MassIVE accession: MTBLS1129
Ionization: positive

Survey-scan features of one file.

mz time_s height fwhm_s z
335.164 462 8.5e3 4 1
798.546 462 7.4e3 3 1
393.200 462 7.2e3 3 1
301.076 462 7.1e3 20 1
796.583 462 7.0e3 3 1
876.569 462 6.7e3 3 1
639.388 462 6.6e3 3 1
538.343 462 6.4e3 27 -
835.664 462 6.3e3 3 -
768.564 462 6.2e3 4 -
707.375 462 5.9e3 3 -
470.455 462 5.3e3 3 1
739.569 462 4.7e3 3 -
461.186 462 4.1e3 3 -
723.496 462 3.9e3 3 -
753.599 462 3.8e3 3 -
362.241 462 3.7e3 8 -
878.580 462 3.6e3 3 1
854.561 462 3.6e3 4 1
182.962 462 3.5e3 95 -
614.451 462 3.4e3 3 1
629.551 462 2.8e3 2 -
147.115 462 2.6e3 3 -
742.530 462 2.4e3 3 -
599.502 462 2.4e3 57 1
752.529 462 4.6e3 5 -
626.394 462 3.8e3 14 -
303.217 462 3.0e3 4 -
718.530 462 2.8e3 4 -
714.451 462 2.5e3 6 -
629.543 462 2.4e3 4 -
498.450 462 2.9e3 3 -
457.347 462 2.8e3 5 -
575.504 462 2.6e3 20 -
604.537 463 4.4e3 59 -
218.151 463 3.0e3 52 -
762.598 463 5.8e3 9 -
415.235 464 5.3e3 3 -
383.277 464 3.9e3 4 -
706.587 464 2.5e3 3 -
353.264 465 3.9e3 3 -
790.550 465 2.8e3 30 -
201.975 465 2.6e3 22 -
399.252 465 2.4e3 21 -
744.552 465 1.1e4 39 1
746.570 465 2.7e3 7 -
722.514 465 2.6e3 4 -
217.104 465 6.9e3 7 -
731.602 465 3.1e3 32 -
167.986 465 2.6e3 6 -
560.411 465 2.4e3 4 -
709.492 466 4.0e3 66 1
665.465 466 7.7e3 114 -
258.130 467 2.9e3 3 -
510.354 467 1.6e4 3 1
217.107 467 7.0e3 3 -
210.127 468 9.3e3 3 1
247.167 468 3.4e3 20 -
534.391 468 2.9e3 35 -
622.444 468 2.4e3 36 -
574.384 468 1.2e4 4 1
584.474 468 3.8e3 3 1
284.913 468 3.0e3 5 -
361.234 468 1.4e4 58 -
99.513 468 9.4e3 25 -
217.104 468 7.3e3 3 -
104.107 468 5.5e3 5 -
331.262 469 5.9e3 3 1
375.227 469 5.6e3 3 1
400.304 469 4.1e3 98 -
540.446 469 4.5e3 4 1
709.487 469 3.9e3 3 -
721.404 469 2.6e3 3 -
379.281 470 1.1e4 3 1
357.299 470 9.1e3 3 -
265.253 470 6.9e3 3 -
441.251 470 3.5e3 3 -
536.370 470 7.4e3 4 -
337.105 470 4.0e3 41 -
100.510 470 3.8e3 29 -
713.442 470 3.7e3 11 -
167.986 470 3.1e3 12 -
558.355 470 3.0e3 4 -
578.417 471 9.7e3 5 -
494.317 471 7.2e3 34 -
438.503 471 3.8e3 3 1
496.422 471 3.1e3 4 -
284.910 471 3.1e3 15 -
501.375 471 2.4e3 3 1
419.215 471 3.2e3 3 -
850.548 471 2.8e3 2 1
271.151 471 2.4e3 5 -
351.225 471 1.2e4 3 1
345.210 471 6.5e3 3 1
289.254 471 4.9e3 2 -
600.399 471 4.0e3 4 1
768.561 471 3.6e3 2 -
796.589 471 3.5e3 2 -
470.232 471 2.6e3 7 -
762.598 472 5.8e3 9 -
366.186 472 3.0e3 3 -
706.592 472 2.6e3 11 -
579.420 472 2.4e3 5 -
445.336 472 4.0e3 60 -
457.352 472 3.8e3 3 -
91.009 472 2.5e3 27 -
371.100 472 1.0e4 3 1
165.990 472 7.5e3 86 -
355.069 472 7.3e3 3 1
91.505 473 1.1e4 31 -
539.343 473 2.6e3 3 -
383.278 473 4.3e3 16 -
746.594 473 2.8e3 6 -
515.357 473 2.6e3 76 -
369.296 473 2.5e3 4 -
111.021 473 4.4e3 29 -
790.546 473 2.6e3 8 -
145.954 473 3.4e3 27 -
230.141 473 2.7e3 9 -
722.506 474 2.8e3 28 -
184.986 474 1.4e4 31 -
140.997 474 1.1e4 39 -
489.361 474 8.1e3 79 -
100.957 474 4.6e3 32 -
69.995 474 2.8e3 30 -
533.388 475 1.2e4 91 1
284.913 475 3.0e3 2 -
893.558 475 2.8e3 36 -
728.577 475 2.7e3 3 -
169.026 476 1.3e4 17 -
280.098 476 3.9e3 24 -
258.133 476 2.8e3 11 -
460.271 476 4.0e3 22 -
217.107 476 7.2e3 9 -
186.981 476 5.4e3 30 -
709.494 476 4.3e3 28 1
580.218 476 3.9e3 6 -
384.308 476 3.5e3 21 -
489.235 477 6.1e3 16 1
166.107 477 5.1e3 29 -
328.319 477 4.1e3 3 -
507.202 477 3.9e3 12 1
595.170 477 2.8e3 14 1
868.545 477 2.4e3 28 -
428.335 477 8.6e3 13 -
717.585 477 3.1e3 37 -
473.369 477 2.9e3 8 -
113.000 477 5.0e3 18 -
217.104 478 8.0e3 7 -
143.959 478 7.5e3 30 -
723.505 478 2.4e3 6 -
538.333 479 1.2e4 9 1
604.435 479 2.7e3 2 -
322.347 479 2.6e3 4 -
164.119 479 2.4e3 32 -
472.363 479 8.0e3 13 -
229.139 479 6.1e3 3 -
258.130 479 2.8e3 3 -
867.542 480 4.3e3 29 -
435.277 480 3.3e3 18 -
230.141 480 2.5e3 3 -
457.289 480 1.0e4 1 -
241.887 480 8.2e3 2 -
310.312 480 5.4e3 1 -
280.095 480 5.4e3 4 -
167.991 480 3.3e3 16 -
382.319 480 3.0e3 12 -
727.566 481 5.7e3 3 -
333.277 481 1.1e4 3 1
118.066 481 9.4e3 16 -
542.358 481 9.1e3 4 1
678.506 481 7.9e3 13 1
389.198 481 7.3e3 3 1
734.567 481 7.2e3 39 -
377.241 481 6.4e3 3 1
727.574 481 5.8e3 6 -
774.608 481 4.1e3 45 -
220.026 481 3.4e3 2 -
767.539 481 3.2e3 25 -
548.502 481 3.0e3 2 1
746.594 481 3.0e3 5 1
580.220 481 3.9e3 11 1
271.158 481 2.4e3 14 -
422.302 482 5.9e3 6 1
824.555 482 3.4e3 5 -
713.500 482 3.3e3 4 1
360.322 482 3.3e3 6 -
329.270 482 2.7e3 7 2
321.314 482 2.6e3 3 -
746.572 482 2.9e3 6 -
733.437 483 3.2e3 3 -
560.410 483 5.7e3 13 -
473.371 483 2.8e3 3 -
229.142 483 6.0e3 7 -
536.408 484 3.3e3 9 -
705.524 484 6.7e3 12 -
466.533 484 4.1e3 3 1
762.601 485 5.5e3 10 -
758.561 485 7.9e3 23 -
473.487 485 3.2e3 4 -
638.454 485 2.7e3 11 -
395.219 486 1.7e4 3 1
626.394 486 5.1e3 21 1
718.550 486 2.6e3 2 -
713.445 486 4.4e3 8 1
837.491 486 2.9e3 15 -
766.534 486 8.5e3 34 -
184.073 486 7.5e3 25 -
863.507 486 4.1e3 15 -
218.151 486 3.0e3 50 -
764.530 486 2.5e3 7 -
718.538 487 2.5e3 16 -
229.139 487 5.6e3 3 -
670.420 488 3.1e3 14 -
582.369 488 7.0e3 22 -
546.394 488 4.2e3 8 -
740.523 488 4.1e3 16 -
764.543 488 2.6e3 12 -
769.489 488 2.6e3 8 -
700.488 489 1.1e4 3 -
794.508 489 6.4e3 8 1
699.531 489 5.8e3 11 -
835.663 489 5.4e3 16 -
798.542 489 4.1e3 21 -
511.220 489 3.7e3 18 1
824.554 489 3.7e3 6 -
880.579 489 3.0e3 7 1
341.180 489 2.9e3 2 -
836.609 489 2.8e3 7 -
765.517 489 2.6e3 10 -
378.206 489 2.5e3 4 -
265.253 489 1.2e4 4 1
380.210 489 1.2e4 4 1
834.597 489 1.1e4 7 -
872.536 489 8.6e3 4 1
563.231 489 7.6e3 6 1
796.582 489 7.3e3 4 1
850.554 489 6.5e3 4 1
846.522 489 6.3e3 4 1
790.542 489 5.9e3 9 -
782.852 489 5.0e3 3 -
876.570 489 4.3e3 6 1
745.478 489 3.8e3 5 -
804.839 489 3.6e3 2 -
739.568 489 3.1e3 1 -
870.520 489 2.7e3 7 -
463.209 489 2.6e3 4 -
896.537 489 2.4e3 13 -
878.581 489 2.4e3 7 1
625.390 489 1.6e4 12 -
702.559 489 1.6e4 10 -
820.518 489 1.3e4 6 1
768.555 489 8.1e3 11 -
889.523 489 5.2e3 14 1
770.563 489 3.7e3 4 -
728.578 489 3.7e3 9 -
719.461 489 2.6e3 6 1
327.224 489 2.5e3 2 -
822.594 489 2.5e3 7 -
790.535 490 6.0e3 4 1
867.540 490 3.2e3 13 -
414.270 490 3.1e3 15 -
158.154 490 2.9e3 94 -
248.055 491 3.3e3 43 -
681.581 491 5.1e3 3 -
681.572 491 4.2e3 5 1
732.547 491 2.9e3 10 -
651.566 492 5.0e3 3 1
677.569 492 2.6e3 3 -
678.507 492 3.3e3 5 -
383.204 493 7.6e3 25 -
832.580 493 1.8e4 17 1
282.281 493 2.7e3 8 -
746.593 493 2.4e3 6 -
762.586 493 4.8e3 5 -
230.141 493 2.7e3 10 -
719.625 494 1.0e4 4 1
474.300 494 1.6e4 2 1
719.631 494 1.1e4 3 1
496.376 494 6.9e3 3 1
285.297 494 5.5e3 3 -
199.037 494 4.1e3 3 -
421.231 494 2.4e3 11 -
282.277 494 2.7e3 3 -
713.445 495 2.5e3 15 1
354.285 495 6.8e3 64 -
762.601 495 4.6e3 6 -
474.268 496 9.5e3 9 -
494.564 496 9.8e3 3 1
516.385 496 3.7e3 4 -
229.139 496 6.9e3 5 -
812.600 496 3.5e3 2 -
280.095 497 3.9e3 3 -
516.388 497 4.1e3 16 -
336.324 498 4.1e3 4 -
913.525 498 2.7e3 16 -
362.237 498 2.5e3 24 -
568.427 498 7.7e3 3 1
428.335 498 7.6e3 23 -
748.524 498 5.9e3 16 -
770.497 498 3.7e3 16 -
762.587 499 3.6e3 5 -
568.566 499 3.3e3 4 -
217.104 499 7.8e3 9 -
768.545 499 3.9e3 8 -
610.576 500 5.0e3 3 1
811.606 500 3.2e3 3 -
230.141 500 3.0e3 5 -
399.250 500 2.5e3 36 -
217.107 500 7.8e3 16 -
149.081 500 5.1e3 59 -
280.098 501 4.2e3 8 -
190.107 501 3.0e3 80 -
384.310 501 3.3e3 21 -
473.368 501 2.4e3 8 -
437.193 501 3.3e3 4 -
749.526 502 2.5e3 17 -
194.154 502 1.6e4 128 -
460.271 502 3.0e3 23 -
272.156 502 2.4e3 10 -
312.090 502 4.0e3 4 1
271.158 502 2.5e3 8 -
341.303 503 8.3e3 3 1
425.213 503 5.6e3 52 -
790.562 503 3.2e3 5 1
633.150 503 1.1e4 3 1
371.098 503 4.7e3 3 -
355.069 503 3.9e3 3 1
812.555 504 2.7e3 8 1
217.107 504 8.6e3 9 -
245.099 504 2.5e3 44 -
229.142 505 7.2e3 2 -
399.257 505 2.4e3 2 -
790.572 505 2.9e3 4 -
166.107 506 7.6e3 36 -
299.141 506 3.2e3 3 -
247.167 506 5.2e3 44 -
820.610 506 3.8e3 4 1
218.148 507 2.6e3 3 -
229.139 507 7.9e3 3 -
776.585 507 6.9e3 4 1
721.643 507 2.9e3 4 1
261.130 507 7.8e3 80 -
781.544 507 3.8e3 5 -
710.511 507 3.2e3 12 -
406.263 508 5.6e3 7 -
701.562 508 2.6e3 6 -
732.559 508 1.4e4 4 1
737.514 508 4.7e3 5 1
607.390 508 4.3e3 11 1
522.594 508 1.2e4 4 1
693.490 509 8.2e3 4 1
209.204 510 1.7e4 3 -
284.297 510 1.6e4 1 1
312.329 510 7.4e3 2 -
167.995 510 4.6e3 2 -
132.055 510 3.4e3 1 -
133.063 510 3.1e3 13 -
382.318 510 2.9e3 26 -
649.462 511 1.6e4 4 1
685.433 511 1.6e4 11 1
236.073 511 5.0e3 60 -
856.577 511 2.7e3 16 1
584.485 511 8.3e3 4 1
427.305 511 6.5e3 83 -
628.514 511 4.7e3 4 1
471.331 511 4.5e3 77 -
280.098 511 3.7e3 6 -
582.369 511 3.6e3 18 -
164.118 511 3.1e3 57 -
540.462 511 9.4e3 4 1
512.427 511 8.1e3 4 1
526.520 511 7.2e3 6 1
718.538 511 3.4e3 9 1
740.523 511 2.5e3 6 1
473.358 512 1.4e4 2 -
229.139 512 8.5e3 9 -
512.432 512 7.7e3 3 1
516.386 512 3.5e3 13 -
856.584 512 2.9e3 2 1
740.516 512 2.8e3 4 1
147.932 512 6.8e3 51 -
383.277 512 4.5e3 6 -
762.585 512 3.1e3 11 -
638.609 513 3.8e3 4 1
229.142 513 7.9e3 2 -
357.137 513 6.8e3 81 -
745.555 513 3.1e3 11 -
889.525 514 4.2e3 12 -
271.151 514 2.4e3 6 -
230.141 515 2.8e3 8 -
371.249 515 2.5e3 3 -
149.023 515 1.5e4 4 -
121.028 515 4.4e3 4 -
167.032 515 3.8e3 5 -
280.095 515 3.3e3 2 -
429.237 516 7.2e3 4 1
445.336 516 2.6e3 19 -
406.263 516 4.4e3 12 -
165.113 517 3.9e3 136 -
